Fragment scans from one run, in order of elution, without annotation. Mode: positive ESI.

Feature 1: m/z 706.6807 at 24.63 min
689.751=10,688.864=34,687.904=7,670.891=4,649.723=6,648.625=88,647.634=8,646.677=10,630.728=71,622.410=6,581.494=12,580.378=100,579.402=26,521.419=5,407.375=4

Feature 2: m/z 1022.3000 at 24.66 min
1004.808=33,1004.008=32,986.918=12,963.543=17,962.428=46,961.336=16,937.563=100,904.101=19,882.494=18,881.824=13,853.721=21,852.687=25,840.563=27,838.745=16,837.617=14,824.633=15,811.854=12,784.271=21,751.630=12,746.502=13,669.498=12,625.810=13

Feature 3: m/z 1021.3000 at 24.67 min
1004.831=11,1003.063=58,963.727=20,962.813=23,961.793=18,961.127=9,945.650=22,939.574=26,938.592=13,936.719=100,918.717=10,903.801=10,853.819=10,851.861=77,839.812=44,838.766=16,837.734=32,787.892=9,741.377=14,740.489=15,687.611=12,663.444=15

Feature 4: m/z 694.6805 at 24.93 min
677.672=4,676.751=66,675.740=6,658.772=4,642.052=4,636.627=100,634.484=13,618.584=65,589.763=8,311.355=8,309.235=6

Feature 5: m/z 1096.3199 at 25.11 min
1079.120=59,1078.227=69,1077.497=35,1075.950=28,1060.049=30,1038.101=57,1037.094=72,1036.091=43,1022.862=27,1013.886=56,1012.006=34,989.824=27,929.828=33,913.769=30,911.198=40,815.687=37,814.660=28,813.591=100,798.678=42,786.635=68,785.763=37,402.216=40

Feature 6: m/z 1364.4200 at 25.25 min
1347.129=26,1346.055=46,1344.140=42,1334.567=26,1318.630=27,1305.986=78,1304.015=59,1281.902=41,1280.103=100,1278.515=30,1276.935=53,1260.398=37,1250.457=37,1246.754=31,1216.315=27,1201.230=52,1168.292=25,1136.726=24,1013.134=25,986.639=24,931.724=65,581.624=36

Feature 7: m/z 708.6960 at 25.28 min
691.358=6,650.550=100,632.619=69

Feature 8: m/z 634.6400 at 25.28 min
634.642=5,616.636=12,368.389=6,284.285=8,283.283=23,282.279=18,266.275=30,265.272=100,264.269=74,253.272=12,252.269=10

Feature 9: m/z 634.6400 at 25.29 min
616.687=100,615.789=45,604.665=14,603.702=7,369.435=5,283.278=7,282.296=6,266.278=21,265.288=52,264.331=45

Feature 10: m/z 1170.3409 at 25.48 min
1159.721=20,1153.511=100,1126.053=31,1113.572=39,1112.620=30,1111.820=28,1111.060=23,1089.806=20,1083.059=19,982.904=28,911.981=13,893.629=22,893.017=11,843.638=29,837.653=75,823.656=37,804.377=17,796.834=16,792.757=19,778.864=51,499.358=11,403.018=26

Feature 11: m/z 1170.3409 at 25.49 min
1152.929=56,1151.836=46,1138.113=36,1136.069=16,1133.420=17,1112.300=100,1110.633=35,1102.463=61,1086.114=30,1085.167=51,1082.309=24,1030.303=19,1011.745=23,1003.635=14,969.331=26,948.894=14,836.880=13,834.548=20,781.622=29,754.606=16,751.498=30,728.518=20

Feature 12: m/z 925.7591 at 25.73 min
865.862=20,829.230=11,740.293=9,681.843=14,651.697=14,642.514=28,641.510=20,321.240=16,307.205=11,285.888=10,282.284=11,279.825=11,274.049=12,207.257=10,185.076=15,184.073=100,180.074=12,106.139=9,102.915=11

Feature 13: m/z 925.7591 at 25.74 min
908.799=25,907.843=100,906.907=40,893.654=9,881.713=11,879.788=11,867.707=49,866.753=22,865.700=85,843.751=27,840.776=26,840.054=25,837.931=18,836.870=18,809.769=13,691.502=27,673.726=10,673.033=15,671.163=9,642.619=23,641.658=14,626.615=11

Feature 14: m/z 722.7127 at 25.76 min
705.580=15,704.752=12,687.532=100,664.572=12,646.735=8,637.102=4,599.549=6,598.679=7,353.240=7

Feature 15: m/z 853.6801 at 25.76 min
794.615=20,688.242=8,676.931=8,670.644=26,585.788=8,528.171=8,520.298=12,503.706=9,465.832=10,354.903=8,324.861=10,299.865=8,240.277=8,187.773=10,184.073=100,177.167=9,146.982=18,130.041=9,102.101=8

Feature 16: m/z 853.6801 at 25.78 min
853.691=100,836.672=6,835.778=8,835.089=3,796.406=2,795.680=7,794.669=22,793.718=9,771.538=1,769.138=3,768.446=6,735.956=1,703.504=2,599.482=2,597.449=3,596.485=2,580.591=5,579.630=3,571.378=4,551.404=1,531.589=1,502.380=1

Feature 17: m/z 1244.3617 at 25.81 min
1240.281=100,1228.649=22,1227.888=48,1227.057=78,1207.732=19,1185.021=58,1178.135=17,1167.817=42,1160.391=89,1158.017=34,1155.808=16,1154.996=21,1143.031=38,1139.900=34,963.833=28,934.149=40,911.484=45,882.995=25,881.872=37,870.257=57,833.707=27,783.635=22

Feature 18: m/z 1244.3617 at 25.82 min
1228.220=10,1226.843=94,1226.117=100,1212.957=20,1200.301=26,1190.002=16,1186.479=20,1184.025=31,1160.035=27,1158.893=34,1113.178=14,1110.214=10,1101.975=18,1058.504=15,1057.630=13,1012.094=12,1001.519=16,965.919=18,873.673=9,646.678=13,575.336=15,516.289=22

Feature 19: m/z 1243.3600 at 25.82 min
1225.942=67,1224.939=100,1213.065=10,1184.858=20,1183.454=11,1181.135=4,1178.993=4,1173.028=5,1170.222=5,1169.137=11,1161.777=17,1158.406=18,1127.711=7,1087.998=4,1046.750=4,988.301=5,939.534=6,909.500=8,881.633=8,857.721=4,645.482=5,400.946=5

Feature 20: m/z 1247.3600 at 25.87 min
1230.007=40,1228.817=100,1217.722=16,1215.622=34,1211.174=36,1200.977=23,1189.818=55,1188.179=27,1164.981=37,1162.770=22,1161.994=23,1160.146=26,1159.300=34,1133.981=25,1122.057=29,1113.837=27,1049.745=31,1045.903=28,1026.985=23,975.508=42,969.138=23,913.809=19

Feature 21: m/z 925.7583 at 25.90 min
906.868=40,897.806=22,865.845=26,865.554=28,771.749=20,724.123=21,653.429=21,642.512=38,641.518=36,460.494=24,330.832=21,255.812=21,233.149=18,215.886=19,214.841=19,212.144=20,201.102=19,184.073=100,183.180=20,174.221=20,146.981=27,128.952=19

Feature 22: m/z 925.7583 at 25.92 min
907.983=100,906.949=30,879.779=40,867.684=59,866.713=51,865.751=93,864.794=17,843.573=20,841.382=15,840.519=33,837.902=12,836.997=21,825.638=15,809.725=18,807.646=12,691.518=48,673.625=25,646.733=13,645.576=12,643.626=33,642.529=31,557.572=16

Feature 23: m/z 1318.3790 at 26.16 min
1300.997=12,1275.543=100,1271.742=29,1259.503=30,1251.138=26,1230.322=37,1206.485=20,1146.307=45,1116.553=31,995.638=20,954.881=23,644.627=29,559.740=26,488.499=10,301.028=29

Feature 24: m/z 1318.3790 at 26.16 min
1300.968=45,1279.911=55,1267.101=47,1259.323=100,1250.808=32,1237.041=28,1232.969=32,1230.754=46,1205.943=38,1198.718=33,1176.002=46,1146.375=31,1137.048=37,1101.206=82,1070.028=33,1037.073=31,983.462=27,975.007=31,930.993=38,821.692=41,817.780=41,672.135=49

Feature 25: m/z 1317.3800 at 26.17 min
1299.578=100,1290.524=29,1288.023=23,1274.416=16,1269.039=20,1258.151=24,1256.508=35,1242.974=32,1234.681=24,1232.365=30,1221.618=29,1190.953=18,1186.069=15,1150.108=20,1139.103=30,1135.952=17,1123.077=19,949.362=21,922.794=15,911.836=14,610.929=16,452.134=24

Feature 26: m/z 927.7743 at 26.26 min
910.661=40,796.175=5,652.956=5,646.474=7,645.478=7,622.471=7,322.235=4,185.077=8,184.073=100,128.953=6

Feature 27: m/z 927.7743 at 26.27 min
910.781=100,910.076=59,908.995=27,898.914=10,869.863=28,868.745=14,867.943=43,845.690=17,842.720=12,809.893=13,795.560=8,674.551=10,648.648=11,647.570=29,646.627=32,645.526=34,644.550=20,624.575=16,623.552=16,622.590=25,621.478=17,620.492=10

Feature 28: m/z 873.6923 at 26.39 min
873.687=100,621.445=6,620.458=2,619.459=18,597.444=1,596.422=2,595.436=21,594.408=2,593.441=25,573.476=2,571.398=2

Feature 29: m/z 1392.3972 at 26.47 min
1375.219=28,1373.976=21,1359.978=25,1353.813=22,1334.291=34,1332.589=100,1327.273=47,1324.798=47,1322.219=54,1306.845=26,1296.143=21,1279.552=21,1272.971=16,1270.758=27,1251.331=20,1235.315=26,1148.251=24,1056.960=27,1018.001=18,901.815=17,565.342=24,428.184=18

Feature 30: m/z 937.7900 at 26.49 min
920.809=37,919.980=62,919.146=48,906.784=22,901.879=17,899.878=17,893.891=18,879.809=61,878.631=43,877.747=100,862.193=17,855.514=15,852.617=22,709.718=15,685.479=16,683.584=26,664.874=20,658.707=37,657.665=41,633.617=16,597.547=23,569.540=17

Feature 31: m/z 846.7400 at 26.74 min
829.714=100,828.982=8,811.692=7,601.482=29,600.521=21,599.519=6,575.464=9,574.446=8,549.445=32,548.477=31,547.493=13

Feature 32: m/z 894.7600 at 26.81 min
877.803=100,859.897=8,649.674=5,638.544=16,637.552=30,623.570=8,621.527=29,612.545=7,611.538=17,600.552=6,599.562=25,597.540=17,595.509=5,575.556=84,573.534=52,549.560=35,547.526=25,318.220=18,317.224=88,313.301=9,285.251=5

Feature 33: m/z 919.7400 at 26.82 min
638.524=11,637.518=75,625.537=22,318.177=7,317.184=100

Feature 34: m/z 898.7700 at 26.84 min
881.754=100,880.775=17,863.749=4,601.511=27,600.525=30,599.524=12,598.536=4

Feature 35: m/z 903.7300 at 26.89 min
625.579=5,624.572=30,623.571=33,622.596=100,621.680=56,620.633=26,619.612=11,600.612=6

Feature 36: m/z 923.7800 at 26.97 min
906.824=100,905.928=19,888.799=6,626.559=23,625.573=15,624.564=6,600.530=12,599.522=9,577.541=7,576.544=5

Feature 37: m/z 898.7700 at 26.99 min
881.715=100,880.948=9,863.790=8,603.498=18,602.511=16,601.504=19,600.496=15,599.483=17,598.506=12

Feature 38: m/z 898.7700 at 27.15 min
881.748=100,880.862=12,863.703=8,625.484=20,624.488=17,623.517=4,601.489=11,600.467=10,599.470=5,578.558=5,577.468=72,576.503=79,575.507=30,287.161=4

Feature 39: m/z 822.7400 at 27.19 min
805.790=34,787.900=5,605.602=38,604.621=21,603.623=6,579.610=5,578.585=4,577.577=59,576.587=48,575.658=10,551.553=21,550.536=18,549.536=69,548.550=51,547.548=14,525.531=73,524.543=75,523.528=100,522.549=82,521.543=29

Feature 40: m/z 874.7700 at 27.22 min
857.789=100,856.941=15,839.775=8,603.532=29,602.551=26,601.517=23,600.541=16,577.507=36,576.517=36,575.526=37,574.520=25,573.539=9

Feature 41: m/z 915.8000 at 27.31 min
898.821=34,897.983=64,881.769=18,855.861=51,674.377=14,673.721=34,659.679=74,647.618=80,645.614=44,635.627=100,634.589=58,633.651=41,619.530=14,603.562=14,598.906=20,597.441=30,585.442=15,567.516=16,561.530=13,459.397=21,373.220=22,264.302=19

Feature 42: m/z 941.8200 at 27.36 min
924.921=34,923.987=61,923.067=24,881.813=100,687.635=20,685.668=27,674.461=22,672.547=48,671.537=51,662.630=27,661.636=80,660.630=36,659.510=40,645.575=52,637.686=39,626.585=30,625.421=26,611.636=59,603.621=31,576.620=37,575.666=38,572.314=20

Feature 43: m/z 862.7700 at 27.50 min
845.743=100,827.846=15,603.507=71,602.511=53,601.518=15,591.554=6,590.472=5,589.510=32,588.483=24,587.495=5,579.545=4,577.507=22,576.513=14,575.578=9,565.485=69,564.497=62,563.488=63,562.501=46,561.513=14

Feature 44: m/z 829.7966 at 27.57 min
570.547=100,523.472=43,272.297=11,225.221=7,95.085=8

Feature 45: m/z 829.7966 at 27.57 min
812.778=7,571.330=50,570.614=100,524.476=18,523.584=59

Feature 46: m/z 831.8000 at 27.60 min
814.856=10,572.599=100,571.641=83,570.643=24,525.535=33,524.554=34,523.569=11

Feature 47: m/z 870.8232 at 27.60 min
870.814=86,853.778=100,852.820=67,835.599=17,810.553=11,758.805=10,744.466=9,632.817=10,616.681=12,614.626=34,613.564=20,600.562=75,599.516=59,597.489=29,592.538=11,590.540=16,588.624=19,582.709=14,581.669=11,575.654=20,573.415=24,269.290=10

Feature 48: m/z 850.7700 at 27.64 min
833.704=36,605.522=26,604.542=19,603.508=6,579.498=35,578.522=32,577.509=66,576.497=46,575.531=13,551.469=100,550.499=98,549.497=29

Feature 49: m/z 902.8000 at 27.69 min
885.886=87,885.022=10,867.846=9,605.597=37,604.598=37,603.604=100,602.619=92,601.639=28

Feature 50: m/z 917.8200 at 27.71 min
900.922=34,899.857=42,881.982=11,860.012=18,857.859=23,857.087=28,730.448=18,660.750=17,647.599=15,637.637=39,635.628=100,632.853=29,625.679=48,614.496=23,613.628=48,612.732=19,611.577=22,603.718=12,601.515=18,599.806=15,503.601=15,306.270=11

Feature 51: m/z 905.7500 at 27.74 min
905.748=100,887.773=2,649.486=2,626.512=2,625.520=23,624.501=3,623.510=39,621.479=4,604.541=2,603.561=3,601.503=3

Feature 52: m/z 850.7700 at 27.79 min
833.757=15,605.577=5,579.519=12,578.525=9,577.506=100,576.530=83,575.528=23,553.533=74,552.536=72,551.533=38,550.534=15,549.549=5

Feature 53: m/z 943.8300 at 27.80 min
943.826=100,926.905=11,925.778=34,897.896=3,885.890=3,883.888=9,707.673=4,673.646=9,662.657=7,661.596=7,660.564=4,659.535=6,647.469=8,640.701=4,639.501=5,614.633=7,603.014=3,601.584=4,577.445=4,575.495=4,403.311=3,264.272=3

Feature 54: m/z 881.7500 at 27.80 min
625.474=29,624.487=100,623.516=40,602.508=9,601.474=21,600.487=74,599.512=50,598.493=74,597.531=32,578.495=6,577.524=5,576.480=6

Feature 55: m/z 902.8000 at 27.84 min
885.801=100,885.004=12,867.786=10,629.535=8,628.521=6,605.524=32,604.530=31,603.533=51,602.524=41,601.526=25,600.513=13,599.537=4,579.518=6,578.516=6

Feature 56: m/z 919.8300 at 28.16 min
901.890=55,873.954=30,840.869=19,734.844=13,706.690=26,683.498=30,674.746=16,664.676=35,663.760=29,649.973=33,639.652=50,638.771=19,637.727=100,625.568=35,623.602=42,615.576=29,603.628=16,580.868=17,577.666=66,563.706=35,551.482=20,539.376=26

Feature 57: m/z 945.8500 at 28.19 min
928.920=32,927.995=100,927.225=42,909.948=25,871.934=16,690.678=20,688.752=44,675.692=28,667.657=18,665.569=36,664.842=17,663.715=24,662.726=28,661.719=18,645.570=36,644.706=21,642.473=21,639.695=23,613.615=45,603.623=21,601.860=21,578.554=16

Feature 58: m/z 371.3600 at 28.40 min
288.298=51,274.275=43,261.270=36,260.274=61,259.256=48,258.235=49,245.227=43,244.237=100,243.262=44,234.238=39,230.266=31,220.222=27,216.178=45,204.192=39,203.190=27,190.180=35,162.149=34,161.123=37,149.112=29,148.120=27,147.060=27,135.106=30

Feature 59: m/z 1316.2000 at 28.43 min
1299.779=33,1298.161=100,1264.468=20,1261.544=14,1256.869=68,1250.179=24,1227.066=57,1225.101=70,1176.676=25

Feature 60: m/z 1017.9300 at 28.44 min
729.742=5,649.630=52,647.630=23,565.492=6,493.506=8,369.355=100

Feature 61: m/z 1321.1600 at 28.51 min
1303.982=21,1303.250=100,1302.625=55,1291.906=28,1271.276=29,1266.939=35,1265.277=40,1261.683=39,1258.279=16,1246.128=12,1233.436=18,1229.963=25,1090.028=24,1041.112=62,1039.946=37,1037.111=18,953.605=26,951.883=51,852.954=24,819.343=20,672.783=20,466.171=28

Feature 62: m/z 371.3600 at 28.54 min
289.230=72,288.213=49,275.244=42,274.231=52,261.302=51,260.203=59,259.220=70,258.208=70,245.194=82,244.215=100,235.189=49,234.189=67,216.235=54,205.167=44,204.246=53,190.128=51,162.105=63,161.097=50,148.059=39,147.102=42,136.058=45,135.060=39

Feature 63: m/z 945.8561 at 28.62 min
945.850=100,928.788=59,927.813=50,885.794=46,869.939=12,674.664=48,673.661=12,672.732=12,671.665=18,665.669=14,663.467=14,648.678=47,647.689=41,646.608=35,645.629=78,603.592=22,602.597=57,601.650=16,577.351=11,576.490=28,575.547=19,573.565=33

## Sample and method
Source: Homo sapiens
MS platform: LTQ Velos ETD
Clinical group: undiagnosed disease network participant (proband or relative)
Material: blood plasma
Method: LC-MS/MS lipidomics, positive mode
Dataset: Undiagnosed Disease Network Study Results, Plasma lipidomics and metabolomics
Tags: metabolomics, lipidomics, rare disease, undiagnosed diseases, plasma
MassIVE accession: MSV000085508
